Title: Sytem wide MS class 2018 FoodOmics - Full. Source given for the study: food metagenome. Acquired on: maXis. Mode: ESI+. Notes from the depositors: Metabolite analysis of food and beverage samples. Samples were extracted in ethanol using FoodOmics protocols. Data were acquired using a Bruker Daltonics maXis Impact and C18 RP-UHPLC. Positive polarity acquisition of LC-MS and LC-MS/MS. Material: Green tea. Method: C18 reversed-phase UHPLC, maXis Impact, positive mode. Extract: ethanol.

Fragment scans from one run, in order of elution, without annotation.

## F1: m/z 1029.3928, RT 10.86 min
strong (>30%): 861.4744 862.4808
medium (5-30%): 862.6459 863.4800
weak (<5%): 605.2366

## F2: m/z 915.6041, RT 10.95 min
strong (>30%): 915.6024
medium (5-30%): 659.3612 861.4764
weak (<5%): 643.2768 660.3604 778.5420

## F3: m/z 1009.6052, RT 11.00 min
strong (>30%): 941.6161 942.6176
medium (5-30%): 943.6265
weak (<5%): 944.6284

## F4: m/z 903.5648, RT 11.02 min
strong (>30%): 538.2577 565.2421 625.2655 626.2704 903.5646
medium (5-30%): 503.2419 504.2443 521.2582 537.2502 539.2642 566.2465 581.2662 582.2735 606.2516 607.2538 608.2701 624.2642 627.2741 885.5631 886.5527 901.5919
weak (<5%): 522.2587

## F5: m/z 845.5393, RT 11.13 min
strong (>30%): 777.5512 778.5498
medium (5-30%): 497.3084 521.3051 779.5559 780.5528
weak (<5%): 778.4824

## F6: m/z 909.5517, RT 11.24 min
strong (>30%): 631.2534 909.5536
medium (5-30%): 537.2244 538.2325 539.2516 555.2351 556.2360 581.2130 582.2137 587.2605 613.2437 614.2457 627.2815 628.2885 632.2511 633.2573 773.5800 905.5776 906.5826

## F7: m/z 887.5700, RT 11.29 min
strong (>30%): 591.2612 592.2646 609.2703
medium (5-30%): 531.2395 549.2505 559.2357 593.2664 608.2628 610.2734 869.5569 870.5607 887.5693
weak (<5%): 611.2775

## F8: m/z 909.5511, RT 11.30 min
strong (>30%): 631.2532 632.2558 909.5518
medium (5-30%): 537.2239 538.2276 555.2374 556.2425 581.2197 582.2228 587.2639 613.2435 633.2589 838.6387 839.6408
weak (<5%): 588.2656 614.2480 840.6461

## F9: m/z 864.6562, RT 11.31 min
strong (>30%): 864.6528
medium (5-30%): 591.2665 861.4773 862.4876
weak (<5%): 697.4722 698.4834

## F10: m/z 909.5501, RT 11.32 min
strong (>30%): 631.2535 632.2565 838.6373 909.5506
medium (5-30%): 537.2265 538.2300 555.2362 556.2411 581.2139 587.2662 588.2614 613.2411 614.2456 633.2584 839.6406
weak (<5%): 582.2175 840.6415

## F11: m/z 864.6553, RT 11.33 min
strong (>30%): 864.6523
medium (5-30%): 861.4796
weak (<5%): 591.2606 862.4796

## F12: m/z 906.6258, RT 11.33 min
strong (>30%): 631.2542 838.6419
medium (5-30%): 537.2264 555.2385 556.2376 581.2160 587.2621 613.2412 632.2543 839.6413 840.6506
weak (<5%): 538.2311 582.2156 588.2625 614.2520 633.2622 835.6475

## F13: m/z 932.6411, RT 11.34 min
strong (>30%): 864.6555 865.6573
medium (5-30%): 861.4763 862.6672 866.6630 867.6696 929.2228 930.2304 930.6102 931.1286

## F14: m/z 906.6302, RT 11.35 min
strong (>30%): 631.2513 632.2549 838.6395 839.6441
medium (5-30%): 537.2253 538.2278 555.2348 556.2443 581.2196 582.2227 587.2662 588.2667 613.2434 614.2426 633.2661 835.6406 836.6359 840.6483
weak (<5%): 511.2450

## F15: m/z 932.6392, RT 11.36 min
strong (>30%): 864.6595 865.6573 929.2266 930.2256
medium (5-30%): 226.9542 861.4768 861.6592 862.4928 866.6583 886.6393
weak (<5%): 930.6108

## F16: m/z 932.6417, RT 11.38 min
strong (>30%): 864.6525 865.6627 929.2327 930.2250
medium (5-30%): 861.4771 866.6557
weak (<5%): 226.9538 887.6303 930.6230 931.1119

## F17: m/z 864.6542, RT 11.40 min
strong (>30%): 864.6543
weak (<5%): 500.3254 583.2438 591.2633 861.4780 862.4791

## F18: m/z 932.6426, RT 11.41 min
strong (>30%): 864.6553 865.6587
medium (5-30%): 866.6615 929.2164 930.2355
weak (<5%): 886.6332 931.1193

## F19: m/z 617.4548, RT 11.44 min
strong (>30%): 393.9721 415.9739 455.9946 540.0041 558.0270 615.5793 617.4533
medium (5-30%): 317.8828 343.2250 475.9871 477.9878 615.4655

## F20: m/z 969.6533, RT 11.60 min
strong (>30%): 969.6527
medium (5-30%): 685.3917 835.5450

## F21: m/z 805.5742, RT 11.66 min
strong (>30%): 805.5831
medium (5-30%): 146.9803 521.3107 522.3116 621.4875 641.4478 741.3795 745.4851 803.5397 803.6050

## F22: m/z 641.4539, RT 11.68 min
strong (>30%): 233.0760 641.4513
medium (5-30%): 234.0769 235.0890 283.2591
weak (<5%): 639.4996

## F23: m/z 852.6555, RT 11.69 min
strong (>30%): 852.6569
weak (<5%): 641.4359 721.4788

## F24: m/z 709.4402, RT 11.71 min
strong (>30%): 233.0762 641.4527 642.4562
medium (5-30%): 643.4543 709.4443
weak (<5%): 234.0802 707.4954

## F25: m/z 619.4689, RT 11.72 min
strong (>30%): 211.0935 540.0054 619.4698
medium (5-30%): 212.0991 455.9826 475.9968 477.9919 558.0129 616.5820
weak (<5%): 353.9479 393.9735

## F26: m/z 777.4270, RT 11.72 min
strong (>30%): 641.4523 642.4570
medium (5-30%): 184.0717 233.0734 234.0791 365.1944 367.2075 643.4470 709.4407 773.5673 774.5748 775.5834 777.4260
weak (<5%): 146.9827 619.4661 710.4388 757.5688

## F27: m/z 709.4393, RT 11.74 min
strong (>30%): 233.0768 641.4503 642.4580
medium (5-30%): 495.2642 551.3270 607.3942 643.4692 663.4620 664.4677 707.4566 707.5000 709.4380
weak (<5%): 317.8767 496.2720

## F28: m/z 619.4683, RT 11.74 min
strong (>30%): 211.0941 540.0064 619.4680
medium (5-30%): 351.9570 393.9691 413.9796 415.9738 455.9894 457.9789 475.9924 477.9933 541.0154 558.0168 616.5731

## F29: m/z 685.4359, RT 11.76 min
strong (>30%): 685.4354
weak (<5%): 641.4568

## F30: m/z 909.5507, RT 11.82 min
strong (>30%): 631.2531 632.2537 909.5510
medium (5-30%): 158.9613 537.2242 555.2354 581.2154 587.2685 599.2164 613.2423 633.2523
weak (<5%): 582.2191 588.2672 600.2300 634.2524 757.5645 771.5539 773.5490

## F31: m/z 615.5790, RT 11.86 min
strong (>30%): 615.5795
weak (<5%): 368.9532

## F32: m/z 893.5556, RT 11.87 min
strong (>30%): 539.2422 540.2445 615.2599 893.5577
medium (5-30%): 541.2463 614.2534 616.2604
weak (<5%): 583.2377

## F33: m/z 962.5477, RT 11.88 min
strong (>30%): 539.2440 615.2592 893.5566 894.5594
medium (5-30%): 226.9507 540.2448 541.2467 561.2223 605.2166 614.2516 616.2687 637.2296 895.5579 915.5498 916.5339

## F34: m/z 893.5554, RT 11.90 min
strong (>30%): 539.2422 540.2455 893.5563
medium (5-30%): 541.2465 615.2585 616.2618
weak (<5%): 614.2534

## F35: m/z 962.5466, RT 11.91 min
strong (>30%): 539.2420 615.2602 893.5557 894.5566
medium (5-30%): 226.9535 540.2486 541.2534 561.2243 562.2239 605.2066 614.2524 616.2589 619.2277 895.5649 915.5396 916.5400 917.5469
weak (<5%): 583.2349 617.2651 959.6506

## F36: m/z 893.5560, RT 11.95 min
strong (>30%): 539.2419 540.2448 893.5555
medium (5-30%): 541.2464 615.2573 616.2602

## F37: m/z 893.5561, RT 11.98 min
strong (>30%): 539.2422 540.2448 893.5566
medium (5-30%): 541.2463 615.2575 616.2611

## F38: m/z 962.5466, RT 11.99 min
strong (>30%): 539.2423 540.2448 615.2581 893.5551 894.5592
medium (5-30%): 541.2451 561.2249 583.2365 605.2132 616.2597 619.2291 895.5621 915.5396 916.5455
weak (<5%): 562.2261 637.2404

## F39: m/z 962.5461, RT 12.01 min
strong (>30%): 539.2430 540.2430 615.2580 893.5571 894.5603
medium (5-30%): 541.2477 561.2236 583.2305 605.2109 616.2610 619.2247 637.2440 895.5620 915.5372 916.5410
weak (<5%): 917.5369

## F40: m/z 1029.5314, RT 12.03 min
strong (>30%): 539.2396 540.2433 615.2603 893.5572 894.5565
medium (5-30%): 541.2341 583.2294 616.2613 757.5715 895.5606 915.5298
weak (<5%): 896.5653

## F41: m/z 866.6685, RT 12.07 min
strong (>30%): 533.2543 592.2667 593.2748
medium (5-30%): 534.2581 594.2797 866.6671

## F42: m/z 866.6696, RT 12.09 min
strong (>30%): 533.2545 592.2670 593.2753 866.6717
medium (5-30%): 534.2570 594.2796 863.4984
weak (<5%): 226.9497

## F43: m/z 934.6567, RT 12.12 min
strong (>30%): 866.6693 867.6755
medium (5-30%): 226.9509 863.4971 868.6847 931.5955

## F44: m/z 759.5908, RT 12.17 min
strong (>30%): 351.2163 757.5757 759.5897
medium (5-30%): 184.0694 348.1901 349.1948 352.2182 447.8500 450.8508 756.5659
weak (<5%): 350.2101 368.9469 755.5591

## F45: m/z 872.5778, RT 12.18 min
strong (>30%): 533.2577 592.2711 593.2778 594.2775 872.5776
medium (5-30%): 534.2594 595.2802 803.6265 868.6793 869.6794 870.6962

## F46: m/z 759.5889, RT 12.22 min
strong (>30%): 351.2145 757.5731 759.5923
medium (5-30%): 184.0731 347.1795 349.2024 352.2199 756.5614
weak (<5%): 87.9777 317.8715 319.2298 348.1856 755.5531

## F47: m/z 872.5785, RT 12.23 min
strong (>30%): 592.2686 593.2747 872.5762
medium (5-30%): 533.2554 534.2631 594.2814 595.2798 868.6718 869.6874 870.6974

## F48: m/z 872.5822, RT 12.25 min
strong (>30%): 592.2671 593.2755 594.2823
medium (5-30%): 533.2534 534.2526 595.2808 868.6776 869.6680 872.5868

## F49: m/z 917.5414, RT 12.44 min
strong (>30%): 552.2410 639.2443 640.2540
medium (5-30%): 517.2227 535.2319 551.2341 553.2346 579.2258 580.2285 595.2534 596.2577 611.2466 620.2209 621.2369 622.2402 641.2607 848.6611 849.6677 889.5470 899.5326 900.5399 917.5389

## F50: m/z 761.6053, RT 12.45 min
strong (>30%): 353.2308 758.5874 759.5875 761.6047
medium (5-30%): 184.0712 349.1989 350.2019 351.2153 354.2306

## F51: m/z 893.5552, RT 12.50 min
strong (>30%): 539.2410 540.2456 615.2571 893.5566
medium (5-30%): 541.2507 583.2313 616.2603 617.2610 759.5861
weak (<5%): 614.2498

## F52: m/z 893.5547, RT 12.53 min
strong (>30%): 539.2402 540.2445 615.2588 893.5554
medium (5-30%): 541.2422 614.2571 616.2574
weak (<5%): 583.2308 617.2625 759.5942

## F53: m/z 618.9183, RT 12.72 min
strong (>30%): 368.9504 476.0017 478.0051 540.0084 558.0273 615.5757 616.5836
medium (5-30%): 237.9808

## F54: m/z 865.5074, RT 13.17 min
strong (>30%): 863.4951 865.5062
medium (5-30%): 158.9636 200.9519 226.9509 320.8577 336.9337 388.8518 456.8336 583.2594 641.5159 861.4847 862.4837
weak (<5%): 301.2138 607.2438 609.2843 643.5273
